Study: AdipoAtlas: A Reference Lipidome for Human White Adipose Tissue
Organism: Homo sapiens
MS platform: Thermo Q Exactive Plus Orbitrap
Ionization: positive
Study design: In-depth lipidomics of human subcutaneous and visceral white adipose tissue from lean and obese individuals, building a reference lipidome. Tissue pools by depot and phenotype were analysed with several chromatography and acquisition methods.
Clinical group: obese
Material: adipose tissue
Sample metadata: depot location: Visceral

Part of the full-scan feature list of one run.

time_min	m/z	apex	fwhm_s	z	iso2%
4.19	279.159	2.3e8	11	1	-
4.19	149.023	1.8e8	9	1	1
4.19	205.086	8.1e7	11	-	-
4.19	150.027	1.6e7	11	1	-
4.19	317.115	7.5e6	12	1	-
4.21	301.141	3.8e7	12	-	-
4.21	206.089	1.1e7	11	1	-
4.22	144.982	8.3e6	22	-	-
4.26	158.027	6.7e6	3	-	-
4.39	100.076	5.9e6	2	-	-
4.51	288.290	1.7e7	13	-	-
4.51	310.272	1.0e7	13	1	-
4.65	144.982	7.8e6	3	-	-
4.72	158.027	7.3e6	30	-	-
4.79	144.982	8.4e6	15	-	-
4.94	158.027	7.7e6	9	-	-
4.97	300.290	4.2e7	12	1	-
4.97	322.272	2.8e7	13	-	-
4.97	282.279	1.1e7	12	1	-
4.99	144.982	8.6e6	3	-	-
5.11	158.027	7.8e6	13	-	-
5.13	144.982	8.6e6	12	-	-
5.42	158.027	7.9e6	23	-	-
5.46	100.076	6.3e6	10	-	-
5.50	144.982	8.2e6	3	-	-
5.51	100.076	6.6e6	4	-	-
5.60	158.027	7.9e6	6	-	-
5.63	144.982	8.7e6	4	-	-
5.67	144.982	9.3e6	3	-	-
5.87	100.076	6.1e6	4	-	-
6.06	100.076	5.9e6	8	-	-
6.08	403.361	6.2e6	12	-	-
6.13	144.982	8.0e6	2	-	-
6.16	529.399	6.0e6	14	1	4
6.21	158.027	8.4e6	12	-	-
6.27	144.982	9.2e6	3	-	-
6.29	144.982	9.1e6	17	-	-
6.30	104.107	7.7e6	3	-	-
6.30	100.076	6.7e6	8	-	-
6.31	496.340	2.4e7	13	1	4
6.33	104.107	7.1e6	5	-	-
6.34	158.027	7.8e6	10	-	-
6.43	104.107	6.6e6	3	-	-
6.48	104.107	1.0e7	4	-	-
6.54	158.027	9.1e6	14	-	-
6.55	104.107	1.2e7	2	1	-
6.57	529.400	3.8e7	14	1	4
6.57	104.107	1.4e7	6	1	-
6.62	522.356	6.8e6	13	1	-
6.87	100.076	6.8e6	7	-	-
6.88	158.027	8.5e6	16	-	-
6.97	420.332	1.7e7	9	1	3
7.08	158.027	7.7e6	5	-	-
7.13	144.982	9.5e6	13	-	-
7.22	158.027	8.3e6	5	-	-
7.25	100.076	6.5e6	5	-	-
7.34	144.982	9.7e6	9	-	-
7.44	144.982	9.8e6	3	-	-
7.56	144.982	9.3e6	7	-	-
7.66	144.982	9.4e6	7	-	-
7.68	158.027	8.8e6	6	-	-
7.72	144.982	9.1e6	2	1	48
7.74	144.982	9.8e6	7	1	-
7.76	158.027	8.9e6	2	-	-
7.99	100.076	6.0e6	9	-	-
8.00	256.263	8.7e6	10	1	1
8.09	100.076	5.9e6	6	-	-
8.20	144.982	8.8e6	5	-	-
8.22	144.982	9.7e6	10	-	-
8.25	158.027	9.3e6	6	-	-
8.28	282.279	1.3e7	10	-	-
8.29	158.027	9.1e6	4	-	-
8.37	158.027	9.4e6	6	-	-
8.46	144.982	9.0e6	2	-	-
8.51	144.982	9.5e6	5	-	-
8.56	158.027	9.2e6	7	-	-
8.60	524.371	1.2e7	13	1	4
8.60	100.076	5.9e6	8	-	-
8.61	353.266	7.9e6	10	1	2
8.63	158.027	8.8e6	4	-	-
8.66	144.982	9.2e6	3	-	-
8.66	100.076	6.0e6	5	-	-
8.68	144.982	9.8e6	4	-	-
8.74	158.027	9.4e6	7	-	-
8.74	216.085	6.4e6	59	-	-
8.79	144.982	9.9e6	7	-	-
8.84	158.027	8.8e6	5	-	-
8.85	379.282	1.6e7	9	1	-
8.92	144.982	1.0e7	7	-	-
8.92	100.076	6.0e6	2	-	-
8.99	158.027	8.9e6	5	-	-
9.06	158.027	9.5e6	7	-	-
9.06	216.085	6.3e6	16	-	-
9.08	518.457	7.2e6	11	1	7
9.23	216.085	6.5e6	20	-	-
9.24	383.371	1.5e7	2	-	-
9.32	404.350	3.9e7	11	1	2
9.32	100.076	6.4e6	22	-	-
9.32	382.368	1.9e8	10	1	3
9.36	228.196	1.3e7	9	1	-
9.43	165.091	1.1e7	6	1	-
9.44	429.373	1.0e7	9	1	-
9.45	100.076	6.4e6	8	-	-
9.58	144.982	9.9e6	13	-	-
9.60	158.027	1.1e7	24	1	-
9.69	158.027	9.6e6	4	-	-
9.70	100.076	6.0e6	2	-	-
9.72	100.076	6.2e6	15	-	-
9.77	158.027	9.4e6	5	-	-
9.78	144.982	1.0e7	7	-	-
9.83	409.331	9.0e6	9	1	4
9.85	401.341	7.4e6	10	1	-
9.88	158.027	9.4e6	7	-	-
9.91	144.982	1.0e7	9	-	-
9.92	100.076	6.1e6	8	-	-
9.97	158.027	1.0e7	6	-	-
9.98	144.982	9.6e6	3	-	-
10.02	158.027	9.5e6	5	-	-
10.12	565.404	7.8e6	9	1	10
10.12	100.076	6.3e6	13	-	-
10.14	444.405	9.5e7	10	1	-
10.18	466.387	7.5e7	10	1	4
10.20	158.027	1.1e7	30	1	-
10.22	284.295	1.2e7	10	1	2
10.26	310.310	2.0e7	10	1	2
10.27	149.023	8.7e6	3	-	-
10.31	216.085	7.0e6	59	-	-
10.33	391.284	3.6e7	9	1	4
10.33	149.023	1.1e7	7	1	1
10.34	144.982	1.1e7	7	-	-
10.34	413.266	9.2e6	8	1	4
10.35	100.076	6.7e6	13	-	-
10.45	144.982	1.0e7	3	-	-
10.45	100.076	6.3e6	7	-	-
10.58	371.316	1.0e7	11	1	-
10.58	144.982	1.0e7	10	-	-
10.63	216.085	7.3e6	53	-	-
10.64	158.027	1.0e7	4	1	5
10.68	336.326	1.3e7	10	1	2
10.69	158.027	1.1e7	9	-	-
10.71	100.076	5.9e6	5	-	-
10.73	144.982	9.7e6	3	-	-
10.80	100.076	5.9e6	4	-	-
10.81	381.297	1.2e7	10	1	-
10.88	144.982	9.9e6	5	-	-
11.08	100.076	5.9e6	5	-	-
11.11	144.982	9.6e6	3	-	-
11.11	100.076	6.4e6	4	-	-
11.13	158.027	1.0e7	12	-	-
11.14	144.982	1.0e7	4	-	-
11.21	158.027	1.1e7	4	-	-
11.29	158.027	1.0e7	5	-	-
11.33	158.027	9.6e6	4	-	-
11.36	144.982	1.0e7	2	-	-
11.39	158.027	1.0e7	5	-	-
11.42	100.076	6.6e6	13	-	-
11.51	214.090	1.6e8	159	-	-
11.51	158.027	1.2e7	7	1	-
11.51	216.085	7.4e6	15	-	-
11.64	214.090	1.5e8	7	-	-
11.64	158.027	1.0e7	3	-	-
11.71	158.027	1.0e7	4	-	-
11.73	100.076	7.1e6	10	-	-
11.79	565.404	7.7e6	10	1	10
11.80	144.982	1.0e7	9	-	-
11.84	429.413	1.8e7	10	-	-
11.87	428.410	6.5e7	10	-	-
11.87	450.392	3.9e7	12	1	4
11.90	214.090	1.6e8	24	-	-
12.01	144.982	1.0e7	17	-	-
12.06	158.027	1.1e7	11	-	-
12.19	214.090	1.7e8	36	-	-
12.19	158.027	1.1e7	8	-	-
12.24	360.323	3.8e7	11	1	2
12.24	158.027	1.2e7	3	-	-
12.28	338.342	7.2e8	11	1	3
12.28	675.676	4.7e7	9	1	12
12.32	100.076	7.2e6	4	-	-
12.38	158.027	1.1e7	8	-	-
12.38	144.982	9.8e6	12	1	-
12.39	100.076	6.6e6	3	-	-
12.40	423.347	6.6e6	9	1	-
12.43	158.027	1.0e7	5	-	-
12.46	144.982	1.0e7	7	-	-
12.51	158.027	1.1e7	7	-	-
12.55	144.982	1.0e7	11	-	-
12.57	100.076	6.9e6	16	-	-
12.60	158.027	1.1e7	5	-	-
12.80	158.027	1.1e7	6	-	-
12.90	158.027	1.1e7	5	-	-
12.91	647.512	1.9e7	12	1	7
12.91	828.544	1.0e7	10	1	11
12.91	806.562	6.2e6	9	1	13
12.94	144.982	9.9e6	13	-	-
12.98	100.076	6.3e6	6	-	-
13.01	214.090	1.6e8	22	-	-
13.09	144.982	9.7e6	7	-	-
13.10	100.076	6.0e6	10	-	-
13.13	158.027	1.0e7	4	-	-
13.21	144.982	1.0e7	13	-	-
13.27	214.090	1.6e8	24	-	-
13.27	158.027	1.2e7	8	1	5
13.27	216.085	7.6e6	125	-	-
13.29	100.076	6.6e6	12	-	-
13.33	666.491	2.2e7	12	1	9
13.33	644.509	1.0e7	10	1	9
13.34	429.373	3.9e7	11	1	5
13.38	469.365	1.5e7	13	1	5
13.41	144.982	1.1e7	8	1	44
13.42	100.076	6.6e6	5	-	-
13.44	158.027	1.1e7	9	-	-
13.48	100.076	6.0e6	3	-	-
13.51	214.090	1.6e8	7	-	-
13.51	144.982	1.1e7	4	-	-
13.53	100.076	5.9e6	4	-	-
13.66	100.076	7.1e6	7	-	-
13.68	158.027	1.2e7	7	-	-
13.72	144.982	1.1e7	5	-	-
13.78	100.076	6.7e6	3	-	-
13.80	144.982	1.0e7	5	1	47
13.85	158.027	1.1e7	8	-	-
13.89	100.076	6.3e6	6	-	-
13.94	144.982	9.8e6	3	-	-
14.00	158.027	1.2e7	3	-	-
14.07	144.982	9.7e6	6	-	-
14.10	158.027	1.1e7	2	-	-
14.11	144.982	9.7e6	3	-	-
14.14	366.373	9.3e6	10	1	3
14.17	158.027	1.1e7	4	-	-
14.17	144.982	9.8e6	3	-	-
14.20	144.982	1.0e7	8	-	-
14.27	158.027	1.2e7	2	-	-
14.27	216.085	7.8e6	46	-	-
14.29	144.982	9.5e6	5	-	-
14.33	214.090	1.7e8	38	-	-
14.33	158.027	1.3e7	6	-	-
14.35	100.076	7.9e6	13	-	-
14.36	504.439	3.3e7	13	1	5
14.36	340.357	1.3e7	10	1	2
14.42	482.457	2.4e7	10	1	5
14.42	464.446	1.4e7	10	1	-
14.50	144.982	9.9e6	3	-	-
14.53	158.027	1.3e7	3	-	-
14.54	214.090	1.8e8	6	-	-
14.54	216.085	8.7e6	40	-	-
14.55	158.027	1.1e7	4	-	-
14.60	144.982	9.9e6	6	-	-
14.62	158.027	1.2e7	2	-	-
14.67	675.543	1.4e7	16	1	-
14.68	158.027	1.1e7	5	-	-
14.74	144.982	8.8e6	5	-	-
14.75	158.027	1.1e7	3	-	-
14.81	144.982	9.4e6	9	-	-
14.86	701.559	2.2e7	14	1	9
14.86	100.076	6.8e6	13	-	-
14.86	723.541	6.4e6	10	1	8
14.94	144.982	9.4e6	15	-	-
15.01	484.472	4.8e7	10	1	5
15.01	506.454	2.9e7	13	1	6
15.11	216.085	8.3e6	28	-	-
15.14	385.346	7.9e7	11	1	4
15.14	429.373	9.8e6	14	1	-
15.15	100.076	7.1e6	16	-	-
15.17	214.090	1.8e8	39	-	-
15.17	158.027	1.2e7	19	-	-
15.25	730.538	6.0e6	22	-	-
15.30	100.076	6.6e6	12	-	-
15.33	158.027	1.3e7	12	1	-
15.38	144.982	9.2e6	6	-	-
15.48	689.559	9.0e6	15	1	10
15.51	214.090	1.9e8	22	-	-
15.58	144.982	9.0e6	14	-	-
15.59	100.076	6.6e6	9	-	-
15.60	216.085	8.1e6	7	-	-
15.65	158.027	1.2e7	5	-	-
15.69	780.553	1.0e7	15	1	-
15.72	214.090	1.7e8	4	-	-
15.72	216.085	8.0e6	8	-	-
15.73	158.027	1.1e7	5	-	-
15.77	158.027	1.3e7	4	-	-
15.87	430.381	3.0e7	11	-	-
15.87	429.373	1.4e7	12	-	-
15.87	100.076	6.8e6	30	-	-
15.88	554.478	1.1e7	10	1	7
15.88	559.433	7.3e6	11	1	7
15.89	144.982	9.1e6	4	-	-
15.91	431.388	2.7e7	7	1	5
15.91	165.091	6.0e6	10	1	-
15.94	158.027	1.2e7	5	-	-
16.02	158.027	1.3e7	16	-	-
16.02	216.085	8.8e6	27	-	-
16.03	510.488	6.4e6	9	1	6
16.06	570.547	1.8e7	5	1	7
16.06	756.553	1.5e7	22	1	-
16.06	759.587	6.1e6	6	1	12
16.09	369.351	1.7e7	12	-	-
16.09	744.553	1.2e7	9	1	10
16.12	184.073	9.6e6	3	-	-
16.14	536.504	1.3e7	11	-	-
16.14	518.493	6.0e6	11	1	-
16.18	558.485	6.2e6	10	-	-
16.19	184.073	2.0e7	4	1	1
16.20	703.574	4.4e8	11	1	10
16.20	806.569	4.9e7	11	1	12
16.20	100.076	7.2e6	4	-	-
16.21	725.556	7.8e7	11	1	9
16.21	184.073	2.1e7	7	1	-
16.28	764.558	8.2e6	13	1	-
16.32	144.982	8.3e6	20	-	-
16.34	738.646	3.7e7	13	1	10
16.34	760.628	6.2e6	11	1	11
16.37	707.541	1.4e7	12	-	-
16.41	706.538	3.5e7	12	-	-
16.41	100.076	6.6e6	6	-	-
16.47	732.553	1.5e8	15	1	11
16.47	729.590	1.4e7	13	1	11
16.47	754.535	9.4e6	16	1	9
16.49	158.027	1.3e7	12	-	-
16.56	782.569	2.6e8	11	1	12
16.56	804.550	1.5e7	12	-	-
16.56	810.590	7.9e6	12	-	-
16.56	100.076	7.3e6	11	-	-
16.60	808.584	5.4e7	12	1	-
16.60	805.554	7.0e6	12	-	-
16.60	144.982	6.6e6	6	-	-
16.68	556.530	1.5e7	11	-	-
16.69	158.027	1.2e7	7	-	-
16.74	758.569	5.8e8	15	1	12
16.83	184.073	6.2e6	24	-	-
16.84	784.584	1.0e8	16	1	13
16.84	780.550	2.3e7	21	-	-
16.84	705.590	1.9e7	13	1	10
16.85	158.027	1.3e7	6	-	-
16.85	216.085	8.9e6	33	-	-
16.88	781.554	1.2e7	20	-	-
16.95	158.027	1.1e7	5	-	-
16.98	158.027	1.2e7	9	-	-
17.04	216.085	8.0e6	4	-	-
17.06	556.493	9.9e6	15	-	-
17.08	753.613	2.4e8	12	1	11
17.08	663.453	3.3e7	10	1	10
17.08	775.594	1.8e7	16	1	10
17.08	752.606	1.4e7	15	-	-
17.08	521.456	6.8e6	11	1	7
17.08	717.590	6.3e6	10	1	-
17.09	720.553	8.8e6	15	1	11
17.09	680.480	6.0e6	10	-	-
17.11	216.085	8.9e6	6	-	-
17.12	158.027	1.3e7	2	-	-
17.17	158.027	1.3e7	4	-	-
17.18	716.558	1.1e7	17	1	9
17.18	768.580	1.1e7	13	1	-
17.21	766.574	8.3e7	16	1	-
17.21	792.589	2.2e7	15	1	13
17.21	746.569	1.2e7	16	-	-
17.25	788.556	7.3e6	14	-	-
17.27	144.982	6.6e6	49	-	-
17.29	158.027	1.2e7	3	1	-
17.32	582.509	1.3e7	17	1	8
17.32	587.464	6.8e6	10	1	8
17.40	216.085	8.6e6	11	-	-
17.43	794.605	2.1e7	11	1	14
17.43	724.527	2.1e7	10	1	11
17.43	608.524	1.3e7	11	1	8
17.43	750.542	1.0e7	11	1	13
17.43	742.574	1.2e8	14	1	11
17.43	768.589	4.2e7	16	1	12
17.47	158.027	1.4e7	10	1	-
17.47	216.085	8.3e6	5	-	-
17.49	538.519	1.3e7	11	1	8
17.49	764.556	1.1e7	16	1	-
17.49	560.501	7.3e6	10	1	6
17.49	520.509	5.9e6	11	1	8
17.55	216.085	8.3e6	7	-	-
17.56	158.027	1.4e7	15	-	-
17.57	810.600	9.3e6	16	1	14
17.57	772.584	8.0e6	16	1	-
17.62	700.527	8.8e6	10	-	-
17.66	770.606	1.8e7	10	1	13
17.66	834.600	1.2e7	10	1	-
17.66	550.519	1.1e7	8	1	6
17.66	568.530	9.8e6	10	1	7
17.66	590.512	9.4e6	7	1	7
17.66	634.540	9.1e6	16	1	9
17.66	100.076	6.7e6	17	-	-
17.67	144.982	7.4e6	16	-	-
17.68	216.085	8.0e6	3	-	-
17.70	216.085	9.8e6	20	-	-
17.74	744.590	2.6e7	11	1	12
17.75	158.027	1.3e7	4	1	-
17.81	760.584	6.1e8	13	1	12
17.81	734.569	1.9e8	12	1	11
17.81	731.606	4.7e7	10	1	12
17.81	782.566	1.7e7	24	1	-
17.81	184.073	9.2e6	16	1	-
17.81	608.524	6.1e6	11	1	13
17.86	158.027	1.4e7	4	-	-
17.86	100.076	6.0e6	2	-	-
17.88	158.027	1.2e7	3	-	-
17.88	100.076	6.0e6	3	-	-
